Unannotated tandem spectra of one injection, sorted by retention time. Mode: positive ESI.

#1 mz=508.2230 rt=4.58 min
ProductMz	height
245.1297	3
264.1036	46
267.1117	100
268.1160	3
386.1642	5

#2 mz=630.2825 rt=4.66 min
ProductMz	height
264.1027	100
265.1052	6
386.1623	26
386.6644	12
387.1654	4

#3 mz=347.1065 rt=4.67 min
ProductMz	height
96.0542	2
122.0585	1
139.0845	16
140.0883	2
196.0949	4
197.0992	1
217.0445	2
347.1069	100

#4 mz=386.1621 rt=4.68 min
ProductMz	height
70.0644	3
120.0808	9
160.0518	3
201.1388	3
217.1339	5
228.0827	5
245.1299	11
264.1027	100
265.1047	5
266.0970	3
283.0758	22
284.0760	3
301.0869	13
319.0982	7

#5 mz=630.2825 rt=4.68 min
ProductMz	height
264.1028	100
265.1055	6
386.1621	23
386.6635	11

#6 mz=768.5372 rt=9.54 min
ProductMz	height
376.2598	47
377.2625	10
393.2857	16
394.2880	4
398.2414	100

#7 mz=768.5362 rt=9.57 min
ProductMz	height
376.2602	45
377.2639	9
393.2860	17
394.2886	4
398.2420	100

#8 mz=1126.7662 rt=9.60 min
ProductMz	height
376.2603	100
377.2639	20
751.5112	24
752.5145	10

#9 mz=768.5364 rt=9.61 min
ProductMz	height
376.2589	45
377.2624	10
393.2851	15
394.2871	4
395.2333	5
398.2404	100
582.8567	4

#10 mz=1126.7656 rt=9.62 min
ProductMz	height
376.2591	100
377.2623	22
394.2694	3
751.5086	22
752.5090	11

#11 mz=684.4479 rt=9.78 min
ProductMz	height
107.0861	4
119.0861	100
120.0892	9
129.0552	4
135.0815	27
224.2385	22
225.2423	6
270.2431	20
281.1384	9
415.2127	49
416.2159	11
437.1935	8
438.1971	5

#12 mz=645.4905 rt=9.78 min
ProductMz	height
224.2391	5
376.2607	100
377.2640	25
437.1939	33
645.4960	8

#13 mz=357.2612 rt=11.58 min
ProductMz	height
296.2954	27
297.2976	5
357.2617	100

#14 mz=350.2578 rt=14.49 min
ProductMz	height
75.0091	7
81.0090	6
95.0854	7
103.0220	8
112.0282	100
121.0345	8
131.0020	66
149.0121	17
223.0502	22
231.1435	25
295.1949	32
313.2059	24
331.2172	19
350.2576	51

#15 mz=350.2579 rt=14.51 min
ProductMz	height
75.0082	10
103.0229	11
112.0279	100
131.0018	68
149.0145	15
223.0504	23
231.1431	24
295.1944	27
313.2061	23
331.2162	13
350.2582	68

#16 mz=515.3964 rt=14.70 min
ProductMz	height
71.0846	3
85.1011	5
95.0860	4
109.1014	4
112.0284	39
131.0021	17
223.0505	28
231.1436	49
240.1485	5
295.1954	22
296.2001	4
313.2060	17
313.2724	3
314.2105	3
331.2168	9
350.2585	100
350.7607	45
351.2604	11
387.2427	21
388.2469	5
405.2534	4
515.3961	37

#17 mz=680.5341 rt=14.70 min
ProductMz	height
231.1440	8
350.2587	44
350.7601	20
351.2614	5
353.2668	100
354.2702	15
515.3961	18
515.8976	12
516.3997	4

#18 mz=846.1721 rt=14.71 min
ProductMz	height
350.2586	100
350.7604	41
351.2608	11
515.3960	37
515.8970	24
516.3988	9

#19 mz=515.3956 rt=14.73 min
ProductMz	height
85.1011	6
95.0858	3
112.0282	31
131.0021	16
149.0120	4
223.0495	24
231.1440	41
239.2363	3
240.1499	7
295.1948	22
296.1993	4
313.2062	14
313.2759	3
331.2162	9
350.2582	100
350.7602	38
351.2620	12
387.2420	22
388.2469	4
405.2513	3
515.3956	38

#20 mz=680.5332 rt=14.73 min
ProductMz	height
231.1438	7
350.2588	38
350.7607	17
351.2621	4
353.2667	100
354.2706	16
515.3958	16
515.8972	10
516.3991	4

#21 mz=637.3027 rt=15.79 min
ProductMz	height
83.0485	4
91.0539	2
133.1014	2
147.1169	18
148.1200	2
163.0153	4
189.1641	2
227.0474	3
239.0468	9
295.1091	4
337.0228	65
338.0256	8
393.0851	51
394.0885	8
469.1166	9
525.1783	20
526.1824	5
581.2406	28
582.2432	10
637.3018	100

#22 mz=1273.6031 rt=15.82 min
ProductMz	height
581.2424	40
582.2458	12
637.3049	100
638.3082	34
639.3110	7
1273.6041	45

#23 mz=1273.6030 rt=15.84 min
ProductMz	height
581.2434	15
582.2465	4
637.3063	100
638.3096	35
639.3135	7
1273.6086	47

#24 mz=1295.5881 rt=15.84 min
ProductMz	height
637.3061	12
638.3105	5
659.2883	100
660.2916	33
661.2948	7
974.9527	4
975.4595	4
977.4384	13
977.9396	14
978.4406	8
978.9395	3
1292.5829	4
1293.0898	10
1293.6008	11
1295.5896	43

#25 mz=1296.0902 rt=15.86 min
ProductMz	height
637.3067	6
659.2875	100
659.7903	3
660.2911	37
661.2938	7
977.4360	15
977.9396	17
978.4407	10
978.9426	4
1293.6039	4
1296.0911	32

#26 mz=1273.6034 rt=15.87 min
ProductMz	height
581.2443	14
582.2503	3
637.3058	100
638.3110	35
639.3127	7
1273.6062	65

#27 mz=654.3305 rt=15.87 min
ProductMz	height
147.1180	8
189.1658	3
239.0487	6
244.0800	3
295.1101	4
337.0246	33
338.0305	3
393.0877	40
394.0919	5
469.1167	6
525.1818	25
526.1851	7
581.2430	49
582.2457	14
637.3054	100
638.3077	40
639.3130	8

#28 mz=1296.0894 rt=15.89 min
ProductMz	height
637.3043	3
659.2868	100
660.2903	36
661.2950	7
977.4366	13
977.9390	14
978.4397	8
978.9415	3
1296.0900	28

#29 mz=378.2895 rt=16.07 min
ProductMz	height
112.0284	76
131.0021	40
223.0508	16
245.1618	26
323.2256	26
378.2916	100

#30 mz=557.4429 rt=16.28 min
ProductMz	height
85.1014	8
95.0850	5
109.1013	5
112.0283	28
131.0020	16
199.1351	4
223.0502	27
245.1594	76
254.1646	10
323.2260	23
324.2310	5
341.2366	17
341.3054	9
359.2480	8
378.2893	100
378.7905	37
379.2931	11
415.2747	22
557.4431	64

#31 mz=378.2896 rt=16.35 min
ProductMz	height
81.0696	11
112.0284	20
131.0023	29
323.2281	34
341.2372	18
341.3061	23
378.2899	100

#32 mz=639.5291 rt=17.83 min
ProductMz	height
70.0642	25
115.0876	100
116.0709	25
116.0911	8
133.0982	9
159.0774	5
333.2905	5
351.3014	7
352.2856	8
639.5315	79

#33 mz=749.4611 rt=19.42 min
ProductMz	height
111.0444	4
119.0861	100
120.0898	10
129.0556	4
133.0656	5
463.2906	5
597.3609	4
607.5276	5
731.4364	17
732.4394	8

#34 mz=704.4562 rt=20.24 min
ProductMz	height
95.0859	3
563.5058	15
564.5069	5
704.4587	100

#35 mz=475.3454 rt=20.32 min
ProductMz	height
136.9549	20
150.9707	26
152.9505	11
166.9656	20
182.9613	5
193.0183	100
194.0182	15
195.0158	9
207.0347	8
209.0139	21
210.0138	5
211.0279	17
227.0237	7
249.0806	38
250.0809	6
265.0762	13
267.0927	14
283.0850	11
305.1435	10
341.3063	6
475.3469	72

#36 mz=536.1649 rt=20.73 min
ProductMz	height
73.0466	28
147.0666	54
148.0690	6
149.0456	40
150.0468	5
167.0567	5
207.0342	10
221.0865	14
223.0663	6
225.0440	9
265.0233	6
281.0529	100
282.0540	26
283.0518	10
299.0642	68
300.0647	17
301.0616	6
326.9679	14
327.9680	5
341.0186	7
344.9790	13
415.0398	9
503.1082	23
504.1085	10
505.1057	7
519.1423	13
520.1432	6
536.1672	14

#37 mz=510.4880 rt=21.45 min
ProductMz	height
226.2545	100
227.2583	13
272.2598	28
273.2622	5
510.4884	7

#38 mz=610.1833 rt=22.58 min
ProductMz	height
73.0462	88
74.0468	8
115.0871	9
147.0665	48
148.0683	6
149.0453	36
167.0563	9
207.0362	7
221.0860	70
222.0870	10
225.0452	7
239.0973	29
267.0007	57
268.0014	16
281.0524	38
282.0531	9
285.0113	44
286.0120	12
299.0631	34
300.0628	8
326.9694	9
355.0718	100
356.0737	35
357.0689	18
400.9868	17
401.9867	5
418.9980	8
610.1857	78

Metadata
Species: Burkholderia
Mass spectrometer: impact
Extract: ethyl acetate
Medium: LB
Strain: Burkholderia thailandensis E264
Time: 48 h
Title: Burkholderia trimethoprim LB
Repository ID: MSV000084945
